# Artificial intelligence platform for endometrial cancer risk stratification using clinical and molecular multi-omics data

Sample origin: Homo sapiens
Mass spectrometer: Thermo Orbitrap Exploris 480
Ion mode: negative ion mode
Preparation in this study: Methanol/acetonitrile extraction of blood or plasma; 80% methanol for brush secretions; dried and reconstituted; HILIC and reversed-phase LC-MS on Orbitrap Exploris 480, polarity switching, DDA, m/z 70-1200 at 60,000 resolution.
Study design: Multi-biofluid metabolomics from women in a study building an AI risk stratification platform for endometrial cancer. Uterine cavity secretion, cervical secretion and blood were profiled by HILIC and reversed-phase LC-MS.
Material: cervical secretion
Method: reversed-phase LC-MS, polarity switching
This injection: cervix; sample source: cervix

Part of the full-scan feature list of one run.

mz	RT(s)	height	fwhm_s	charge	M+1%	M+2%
101.934	451	2.0e6	11	-	-	-
96.960	451	1.7e6	3	-	-	-
225.111	451	1.3e6	4	1	13	-
242.101	451	1.1e6	4	-	-	-
279.010	451	9.8e5	4	1	17	78
98.939	451	9.3e5	47	-	-	-
101.061	451	8.8e5	15	-	-	-
337.236	451	7.3e5	3	-	-	-
352.249	451	5.5e5	5	-	-	-
126.012	451	4.9e5	3	-	-	-
215.082	451	4.7e5	3	-	-	-
321.129	451	4.4e5	4	-	-	-
349.236	451	4.0e5	3	-	-	-
449.327	451	3.0e5	3	-	-	-
284.223	451	2.7e5	3	-	-	-
321.147	451	2.6e5	9	-	-	-
251.126	452	1.1e6	4	1	15	-
283.191	452	4.4e5	6	-	-	-
237.110	452	3.1e5	4	-	-	-
323.223	453	2.6e6	3	1	22	-
310.239	453	2.3e6	8	1	19	-
354.265	453	1.5e6	7	1	22	-
271.191	453	9.8e5	4	-	-	-
500.359	453	6.9e5	7	1	27	-
305.212	453	6.2e5	3	-	-	-
370.260	453	8.4e5	9	-	-	-
397.205	453	5.2e5	5	-	-	-
479.265	453	3.9e5	3	-	-	-
308.067	453	2.9e5	5	-	-	-
265.181	454	2.0e6	3	1	16	-
439.140	454	1.0e6	4	1	32	-
117.929	454	7.7e5	8	-	-	-
300.254	454	4.3e5	3	-	-	-
585.412	454	2.7e5	7	-	-	-
305.223	455	1.7e6	4	1	22	-
74.991	455	1.2e6	3	-	-	-
116.921	455	1.2e6	15	-	-	-
231.175	455	1.2e6	4	-	-	-
189.140	455	8.2e5	3	-	-	-
93.001	455	7.1e5	3	-	-	-
